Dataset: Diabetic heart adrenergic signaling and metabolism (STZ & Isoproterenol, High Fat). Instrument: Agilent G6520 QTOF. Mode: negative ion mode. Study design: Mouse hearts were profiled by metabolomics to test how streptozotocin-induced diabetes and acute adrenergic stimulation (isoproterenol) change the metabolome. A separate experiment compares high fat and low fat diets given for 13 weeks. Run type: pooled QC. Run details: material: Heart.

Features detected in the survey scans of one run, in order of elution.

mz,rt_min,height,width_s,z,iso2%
580.953,8.28,1.4e3,14,-,-
284.257,8.28,1.1e3,30,-,-
475.944,8.28,9.1e2,11,-,-
564.980,8.30,3.3e3,14,-,-
309.211,8.30,1.6e3,44,1,-
419.980,8.30,1.6e3,18,-,-
827.546,8.30,1.2e3,14,-,-
330.953,8.30,1.1e3,17,-,-
566.975,8.30,9.0e2,16,-,-
433.959,8.32,1.6e3,15,-,-
905.545,8.32,9.5e2,42,-,-
575.465,8.33,2.2e3,30,-,-
915.561,8.33,1.8e3,39,-,-
141.010,8.33,1.4e3,76,-,-
598.492,8.33,1.2e3,9,-,-
433.964,8.33,1.2e3,9,-,-
711.956,8.33,1.1e3,7,-,-
830.977,8.33,8.3e2,16,-,-
883.546,8.35,2.4e3,36,-,-
410.114,8.35,2.3e3,29,-,-
558.973,8.35,2.2e3,18,1,-
171.094,8.35,1.5e3,8,-,-
807.480,8.35,1.0e3,10,-,-
401.935,8.35,8.9e2,18,-,-
932.562,8.37,1.8e3,39,-,-
1006.556,8.37,1.5e3,34,-,-
443.116,8.37,1.3e3,62,-,-
418.988,8.37,1.3e3,18,-,-
1032.543,8.37,1.2e3,47,1,38
288.966,8.37,1.0e3,29,-,-
408.132,8.37,1.0e3,6,-,-
917.558,8.37,8.8e2,12,-,-
808.993,8.38,1.8e3,21,1,-
275.138,8.38,1.6e3,17,-,-
544.001,8.38,1.4e3,24,-,-
776.528,8.40,3.1e3,97,-,-
815.002,8.40,1.9e3,17,-,-
211.124,8.40,1.6e3,16,-,-
130.077,8.40,1.0e3,9,-,-
180.027,8.42,2.7e3,15,-,-
598.482,8.42,1.4e3,22,1,47
635.190,8.42,1.0e3,39,1,54
834.508,8.42,9.6e2,31,-,-
146.018,8.42,9.0e2,11,-,-
660.140,8.42,8.2e2,31,-,-
916.563,8.43,1.1e3,38,-,-
135.037,8.43,1.1e3,9,-,-
846.591,8.43,1.0e3,17,-,-
1132.570,8.43,9.3e2,37,-,-
1007.560,8.43,9.0e2,16,-,-
347.161,8.43,8.7e2,14,-,-
536.991,8.45,3.5e3,32,1,32
237.082,8.45,3.2e3,50,-,-
391.272,8.45,1.7e3,19,-,-
940.012,8.45,1.2e3,25,-,-
236.085,8.45,9.5e2,11,-,-
852.569,8.45,9.1e2,17,-,-
184.089,8.45,8.7e2,17,-,-
421.212,8.47,2.1e3,73,-,-
965.973,8.47,1.7e3,261,-,-
647.036,8.47,1.4e3,7,-,-
629.160,8.47,1.2e3,62,-,-
1065.028,8.47,1.0e3,23,-,-
931.557,8.50,2.9e3,41,-,-
933.568,8.50,1.1e3,62,-,-
777.530,8.50,1.1e3,59,-,-
1131.568,8.52,1.2e3,37,-,-
1024.061,8.52,9.9e2,8,-,-
422.213,8.52,8.7e2,12,-,-
699.459,8.53,1.5e3,50,-,-
627.049,8.53,1.5e3,8,-,-
789.012,8.53,1.1e3,47,-,-
603.943,8.53,8.3e2,29,-,-
423.082,8.55,3.4e3,18,1,-
912.025,8.55,1.7e3,48,1,53
422.086,8.55,1.2e3,17,-,-
599.479,8.55,8.6e2,10,-,-
202.100,8.56,1.6e3,19,-,-
398.002,8.56,1.0e3,24,-,-
929.542,8.56,8.7e2,41,-,-
1157.574,8.56,8.3e2,53,-,-
917.568,8.56,8.3e2,53,-,-
1025.057,8.58,9.7e2,13,-,-
891.533,8.60,2.6e3,62,1,-
787.013,8.60,2.2e3,49,-,-
341.073,8.60,1.8e3,14,-,-
408.137,8.60,1.0e3,18,-,-
701.454,8.60,9.7e2,14,-,-
284.258,8.60,8.4e2,19,-,-
913.547,8.61,1.3e3,45,-,-
252.011,8.61,1.1e3,13,-,-
889.542,8.65,1.6e3,68,-,-
900.537,8.66,1.3e3,50,-,-
791.499,8.66,1.0e3,37,-,-
108.007,8.66,9.0e2,32,-,-
808.489,8.68,1.1e3,59,-,-
1047.004,8.68,9.1e2,16,-,-
210.035,8.71,2.9e3,11,-,-
1128.089,8.75,1.7e3,32,-,-
375.026,8.76,2.4e3,38,-,-
1072.581,8.76,1.7e3,35,-,-
130.080,8.76,1.1e3,57,-,-
1063.586,8.78,3.3e3,26,1,-
879.067,8.78,1.5e3,30,1,-
253.008,8.78,8.6e2,23,-,-
1001.885,8.80,1.3e3,12,-,-
398.005,8.80,1.1e3,11,-,-
1074.081,8.80,1.1e3,33,-,-
172.090,8.81,1.8e3,14,-,-
1063.087,8.83,3.4e3,28,-,-
999.899,8.83,1.5e3,13,-,-
1137.583,8.83,1.1e3,36,2,-
514.268,8.85,1.4e3,18,-,-
754.056,8.85,1.2e3,28,-,-
1073.080,8.85,1.1e3,24,2,-
999.580,8.85,9.3e2,17,-,-
1062.089,8.86,3.6e3,29,2,-
376.021,8.86,3.5e3,39,-,-
228.151,8.86,3.4e3,11,-,-
900.046,8.86,2.1e3,44,-,-
628.044,8.86,1.8e3,36,-,-
158.075,8.86,1.3e3,10,-,-
1074.580,8.86,1.0e3,27,-,-
1135.086,8.90,3.3e3,34,-,-
176.038,8.90,1.0e3,15,-,-
1136.585,8.91,2.4e3,36,2,-
1064.086,8.91,1.7e3,26,-,-
1197.591,8.93,4.5e3,33,1,-
1000.579,8.93,8.7e2,20,-,-
1136.084,8.95,3.8e3,34,-,-
554.124,8.95,9.4e2,11,-,-
261.123,8.98,8.5e2,9,-,-
1198.091,9.00,3.1e3,35,1,-
1190.070,9.00,1.0e3,4,-,-
121.024,9.01,4.2e3,10,-,-
1135.587,9.03,2.2e3,35,-,-
408.134,9.03,9.6e2,24,-,-
892.541,9.05,1.6e3,15,-,-
397.007,9.06,1.1e3,49,-,-
1146.573,9.06,9.2e2,32,1,72
1022.064,9.08,3.7e3,42,-,-
525.012,9.08,1.2e3,32,-,-
1150.072,9.08,1.1e3,38,-,-
958.568,9.08,9.5e2,9,-,-
554.123,9.08,9.3e2,21,-,-
1168.056,9.10,3.9e3,16,1,49
899.533,9.10,1.9e3,60,-,-
461.190,9.10,1.1e3,11,-,-
217.100,9.10,8.8e2,12,-,-
398.001,9.11,1.7e3,24,-,-
74.021,9.11,9.6e2,37,-,-
1025.055,9.13,1.2e3,23,-,-
820.508,9.13,9.6e2,37,-,-
649.027,9.13,8.3e2,36,-,-
913.541,9.15,1.7e3,32,-,-
957.571,9.15,1.4e3,23,-,-
797.016,9.15,1.2e3,9,-,-
173.111,9.16,3.3e3,11,-,-
206.002,9.16,2.8e3,33,-,-
808.992,9.16,1.4e3,18,-,-
395.087,9.16,8.7e2,16,-,-
670.005,9.18,1.8e3,13,-,-
265.037,9.18,1.4e3,8,-,-
793.524,9.18,1.2e3,45,-,-
136.886,9.18,9.5e2,32,-,-
274.988,9.18,9.0e2,6,-,-
922.029,9.18,8.9e2,13,-,-
1190.038,9.20,3.1e3,9,1,44
912.546,9.20,3.0e3,86,-,-
830.973,9.20,1.2e3,12,-,-
241.967,9.20,9.3e2,15,-,-
1087.005,9.21,3.7e3,10,1,41
158.074,9.21,1.1e3,12,-,-
669.013,9.21,1.1e3,16,-,-
313.002,9.21,1.0e3,11,-,-
363.063,9.21,1.0e3,12,-,-
749.507,9.21,9.8e2,26,-,-
223.065,9.21,8.3e2,19,-,-
689.990,9.23,4.5e3,10,1,35
176.032,9.23,4.3e3,12,-,-
961.996,9.23,3.3e3,10,1,51
292.975,9.23,1.7e3,13,-,-
145.982,9.23,1.6e3,17,-,-
308.020,9.23,1.1e3,6,-,-
117.052,9.23,1.1e3,16,-,-
983.974,9.24,4.3e3,10,1,22
1108.988,9.24,2.4e3,9,1,47
558.970,9.24,2.1e3,14,-,-
580.954,9.24,1.8e3,11,-,-
421.212,9.24,1.8e3,63,-,-
127.145,9.24,9.9e2,10,-,-
777.529,9.24,9.1e2,28,-,-
1130.968,9.26,1.9e3,8,1,43
310.984,9.26,1.6e3,16,-,-
892.560,9.26,1.5e3,12,-,-
433.959,9.26,1.4e3,12,-,-
265.032,9.26,1.3e3,6,-,-
163.992,9.28,4.4e3,20,-,-
1005.959,9.28,2.7e3,8,1,42
1152.950,9.28,1.6e3,8,1,47
